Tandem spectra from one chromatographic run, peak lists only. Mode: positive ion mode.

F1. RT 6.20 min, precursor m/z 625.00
m/z (Th)  RA
84.960  87
91.055  26
201.047  63
265.108  50
279.094  60
281.115  38
329.136  100
369.167  37
381.131  55
461.143  60

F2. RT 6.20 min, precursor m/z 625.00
m/z (Th)  RA
84.960  59
201.047  34
207.065  19
265.108  36
279.094  34
281.115  26
329.137  100
369.168  31
381.132  50
461.143  44

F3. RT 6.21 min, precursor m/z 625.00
m/z (Th)  RA
84.960  50
201.047  33
207.065  17
265.109  31
279.094  27
281.115  19
329.136  100
369.167  24
381.131  51
461.143  42

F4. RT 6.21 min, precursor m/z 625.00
m/z (Th)  RA
84.960  43
91.055  16
201.047  30
265.108  26
279.094  34
329.137  100
330.140  15
369.169  21
381.131  57
461.142  37

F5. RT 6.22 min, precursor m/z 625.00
m/z (Th)  RA
84.960  40
91.055  13
201.047  20
207.066  13
265.108  22
279.094  25
329.136  100
330.140  16
381.131  52
461.143  32

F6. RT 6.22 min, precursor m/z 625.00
m/z (Th)  RA
84.960  39
201.047  26
211.113  15
265.108  21
279.094  28
324.233  19
329.137  100
330.138  14
381.132  54
461.143  35

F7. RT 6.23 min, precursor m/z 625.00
m/z (Th)  RA
84.960  48
201.047  26
265.108  18
269.081  18
279.095  32
324.233  82
329.136  100
381.131  50
451.296  26
461.142  34

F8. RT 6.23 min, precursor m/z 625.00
m/z (Th)  RA
84.960  21
201.047  14
269.081  14
279.094  14
324.232  100
325.236  22
329.136  44
381.131  18
451.295  15
461.142  18

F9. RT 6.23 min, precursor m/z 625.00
m/z (Th)  RA
84.960  10
201.047  6
269.081  10
279.095  6
324.232  100
325.235  22
329.136  14
381.132  5
451.297  8
461.142  8

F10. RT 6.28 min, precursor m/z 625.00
m/z (Th)  RA
84.960  19
152.107  14
201.047  12
265.107  8
279.095  14
292.190  8
324.233  100
325.236  21
455.190  7
461.142  15

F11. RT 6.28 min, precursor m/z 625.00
m/z (Th)  RA
84.960  40
152.107  28
201.047  24
279.094  26
281.115  19
324.233  100
325.236  21
437.216  18
461.143  20
485.181  19

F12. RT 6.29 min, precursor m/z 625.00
m/z (Th)  RA
84.960  79
152.107  46
201.048  49
279.094  48
281.115  45
324.233  100
437.217  32
455.189  29
461.142  32
485.180  45

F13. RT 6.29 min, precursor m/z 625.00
m/z (Th)  RA
84.960  100
152.107  47
201.046  63
211.112  36
279.094  73
281.115  71
324.232  68
437.217  40
461.143  34
485.180  56

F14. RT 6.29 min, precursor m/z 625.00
m/z (Th)  RA
84.960  100
149.024  36
201.047  61
211.111  36
279.094  61
281.115  77
324.233  38
437.217  33
461.142  33
485.180  54

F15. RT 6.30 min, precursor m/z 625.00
m/z (Th)  RA
84.960  100
149.024  46
201.047  63
207.067  32
211.113  40
265.107  29
279.094  65
281.115  59
353.230  30
485.179  31

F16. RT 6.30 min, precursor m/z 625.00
m/z (Th)  RA
84.960  100
149.024  46
201.047  67
207.066  35
211.112  42
261.111  36
279.094  66
281.115  42
337.178  36
453.117  38

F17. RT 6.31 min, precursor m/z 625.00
m/z (Th)  RA
84.960  100
149.023  58
201.047  60
207.067  42
211.113  42
265.109  42
279.096  74
337.179  36
353.230  38
453.117  47

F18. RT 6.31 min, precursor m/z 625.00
m/z (Th)  RA
84.960  100
149.024  55
201.047  61
207.066  40
211.112  48
261.111  33
265.108  41
279.094  72
353.230  38
453.116  46

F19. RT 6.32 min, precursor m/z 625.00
m/z (Th)  RA
84.960  100
149.023  51
201.046  58
207.066  41
211.112  44
265.108  45
279.093  63
312.196  56
353.231  46
453.115  46

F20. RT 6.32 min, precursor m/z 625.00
m/z (Th)  RA
84.960  95
149.024  56
201.047  66
207.067  42
211.112  49
265.108  57
279.094  61
312.197  100
353.231  86
453.116  42

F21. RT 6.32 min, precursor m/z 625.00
m/z (Th)  RA
84.960  63
201.047  47
211.113  33
265.107  46
269.178  29
279.094  48
312.196  82
353.229  100
369.195  38
493.169  63

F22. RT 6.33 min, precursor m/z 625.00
m/z (Th)  RA
84.960  40
201.047  26
207.066  23
265.108  47
279.095  28
312.197  62
353.230  100
369.195  43
375.212  27
493.168  82

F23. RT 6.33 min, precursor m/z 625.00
m/z (Th)  RA
84.960  27
201.047  20
265.107  41
279.094  19
312.196  39
353.230  87
369.195  37
375.214  24
493.169  100
494.172  19

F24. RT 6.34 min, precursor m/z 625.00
m/z (Th)  RA
84.960  15
207.066  16
265.108  40
312.197  17
353.230  61
369.196  25
375.212  15
380.184  16
493.169  100
494.172  22

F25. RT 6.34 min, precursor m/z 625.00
m/z (Th)  RA
84.960  10
149.023  19
207.066  16
265.107  38
279.095  9
353.229  38
369.196  15
380.184  13
493.168  100
494.172  21

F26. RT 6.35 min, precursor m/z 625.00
m/z (Th)  RA
84.960  7
121.028  7
149.024  26
207.065  18
265.107  38
353.230  23
369.195  8
380.184  9
493.168  100
494.172  22

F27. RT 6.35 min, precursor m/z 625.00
m/z (Th)  RA
121.029  10
149.024  33
207.065  20
265.107  39
353.230  14
380.184  6
395.074  13
417.055  7
493.168  100
494.172  22

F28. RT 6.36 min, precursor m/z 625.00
m/z (Th)  RA
121.029  13
149.024  42
207.066  24
265.108  39
353.230  7
395.074  25
411.040  6
417.056  10
493.168  100
494.172  22

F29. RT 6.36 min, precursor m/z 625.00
m/z (Th)  RA
121.029  16
149.023  51
207.065  25
265.107  39
395.074  36
396.078  7
411.040  7
417.056  12
493.168  100
494.172  22

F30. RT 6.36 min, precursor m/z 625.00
m/z (Th)  RA
121.029  18
149.023  56
207.065  28
265.107  38
395.074  46
396.077  9
411.039  7
417.056  12
493.168  100
494.172  22

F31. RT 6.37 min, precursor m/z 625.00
m/z (Th)  RA
121.029  20
149.023  60
207.065  29
265.107  40
395.074  49
396.076  9
411.040  9
417.055  14
493.168  100
494.171  22

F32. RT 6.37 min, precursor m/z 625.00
m/z (Th)  RA
121.028  18
149.023  61
151.032  10
207.065  29
265.107  39
395.074  43
411.040  10
417.056  14
493.168  100
494.172  21

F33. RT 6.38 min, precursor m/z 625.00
m/z (Th)  RA
121.029  18
149.024  54
151.033  16
207.065  26
265.108  40
395.074  29
411.040  9
417.056  13
493.169  100
494.172  21

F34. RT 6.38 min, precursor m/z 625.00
m/z (Th)  RA
84.960  13
121.029  13
149.024  46
151.033  20
207.065  23
265.108  39
395.073  16
417.056  12
493.168  100
494.172  21

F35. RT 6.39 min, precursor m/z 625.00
m/z (Th)  RA
84.960  15
149.024  31
151.033  20
201.047  11
207.065  17
265.108  36
279.094  11
395.073  7
493.168  100
494.172  21

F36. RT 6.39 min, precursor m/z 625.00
m/z (Th)  RA
84.960  14
149.024  17
151.033  13
201.047  10
207.066  15
222.128  5
265.107  35
279.093  10
493.168  100
494.172  21

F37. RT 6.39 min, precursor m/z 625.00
m/z (Th)  RA
84.960  11
149.023  10
151.033  7
201.047  7
207.065  11
265.108  33
266.111  5
279.094  7
493.168  100
494.172  21

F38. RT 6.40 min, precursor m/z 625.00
m/z (Th)  RA
84.960  9
149.024  8
201.047  5
207.066  11
229.069  4
265.108  34
266.111  5
279.094  6
493.168  100
494.172  22

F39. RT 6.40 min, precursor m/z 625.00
m/z (Th)  RA
84.960  6
149.023  6
201.047  4
207.065  11
229.065  5
265.108  33
266.111  4
279.094  4
493.168  100
494.172  22

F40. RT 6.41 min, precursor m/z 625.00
m/z (Th)  RA
84.960  5
149.024  6
207.065  10
229.056  4
265.108  33
266.111  4
493.168  100
494.172  22
495.175  4
497.144  4

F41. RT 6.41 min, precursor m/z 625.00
m/z (Th)  RA
84.960  5
149.024  6
207.066  10
229.064  6
265.108  32
266.111  4
493.168  100
494.172  22
495.174  4
497.142  5

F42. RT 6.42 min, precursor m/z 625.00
m/z (Th)  RA
84.960  15
149.024  5
207.066  9
229.069  3
265.108  34
266.111  4
493.170  100
494.173  21
495.175  4
497.145  6

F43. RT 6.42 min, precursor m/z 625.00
m/z (Th)  RA
84.960  5
149.024  6
207.065  10
229.065  5
265.107  33
266.111  5
493.168  100
494.172  22
495.174  4
497.142  9

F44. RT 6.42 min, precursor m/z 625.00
m/z (Th)  RA
84.960  6
149.024  7
201.047  4
207.066  11
265.107  33
266.111  5
279.095  4
493.168  100
494.172  22
497.142  12

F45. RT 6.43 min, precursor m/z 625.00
m/z (Th)  RA
84.960  8
149.024  7
201.047  4
207.066  11
265.108  34
266.111  5
279.094  5
493.168  100
494.172  21
497.142  16

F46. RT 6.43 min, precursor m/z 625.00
m/z (Th)  RA
84.960  11
149.024  8
201.047  6
207.066  12
265.107  36
266.111  5
279.094  6
493.168  100
494.171  22
497.142  20

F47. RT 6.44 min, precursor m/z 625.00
m/z (Th)  RA
84.960  13
149.024  9
201.047  8
207.066  12
265.108  37
279.094  8
353.173  6
493.169  100
494.172  20
497.142  25

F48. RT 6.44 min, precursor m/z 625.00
m/z (Th)  RA
84.960  19
149.024  11
201.047  12
207.066  14
251.093  7
265.108  36
279.094  13
493.168  100
494.172  19
497.142  29

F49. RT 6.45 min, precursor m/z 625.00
m/z (Th)  RA
84.960  27
149.024  12
201.047  14
207.065  15
265.108  38
279.094  16
353.173  11
493.168  100
494.172  20
497.141  33

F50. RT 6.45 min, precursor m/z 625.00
m/z (Th)  RA
84.960  29
149.024  14
201.047  17
207.066  14
265.108  35
279.094  19
353.173  11
493.169  100
494.172  21
497.142  35

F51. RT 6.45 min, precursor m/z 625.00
m/z (Th)  RA
84.960  28
149.024  13
201.047  17
207.066  16
211.112  12
265.108  35
279.093  18
493.168  100
494.171  20
497.142  32

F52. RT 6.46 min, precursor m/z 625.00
m/z (Th)  RA
84.960  23
149.023  11
201.046  12
207.066  17
211.112  10
265.107  30
279.095  16
493.169  100
494.171  22
497.143  29

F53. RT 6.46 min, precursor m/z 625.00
m/z (Th)  RA
84.960  20
149.024  12
201.047  13
207.066  15
211.111  6
265.108  33
279.094  14
493.169  100
494.172  19
497.142  25

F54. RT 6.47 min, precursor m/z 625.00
m/z (Th)  RA
84.960  19
149.023  10
201.047  12
207.066  14
229.049  6
265.107  31
279.095  13
493.168  100
494.173  19
497.142  23

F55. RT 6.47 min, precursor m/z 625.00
m/z (Th)  RA
84.960  19
149.025  12
201.047  14
207.066  14
265.108  32
279.094  13
303.205  6
493.168  100
494.172  22
497.143  21

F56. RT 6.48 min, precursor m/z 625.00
m/z (Th)  RA
84.960  23
149.023  10
201.047  14
207.065  15
265.108  32
279.093  17
303.205  6
493.168  100
494.172  20
497.142  19

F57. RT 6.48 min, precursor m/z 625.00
m/z (Th)  RA
84.960  28
149.024  11
201.047  15
207.065  16
265.107  31
279.094  18
329.136  10
493.169  100
494.172  19
497.141  15

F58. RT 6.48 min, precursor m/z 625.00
m/z (Th)  RA
84.960  37
149.024  14
201.047  21
207.065  19
265.108  33
279.094  26
329.137  22
493.169  100
494.173  22
497.143  14

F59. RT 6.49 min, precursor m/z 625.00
m/z (Th)  RA
84.960  43
149.023  17
201.047  23
207.066  24
265.107  36
279.094  25
329.136  38
493.169  100
494.173  19
569.129  13

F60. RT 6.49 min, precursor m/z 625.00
m/z (Th)  RA
84.960  56
149.024  22
201.047  30
207.066  28
265.107  40
279.094  31
329.137  69
455.225  24
493.168  100
494.173  20

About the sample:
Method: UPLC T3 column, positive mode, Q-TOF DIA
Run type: pooled QC
Study: CoverCrop RootExudates LCMS/MS DIA
MassIVE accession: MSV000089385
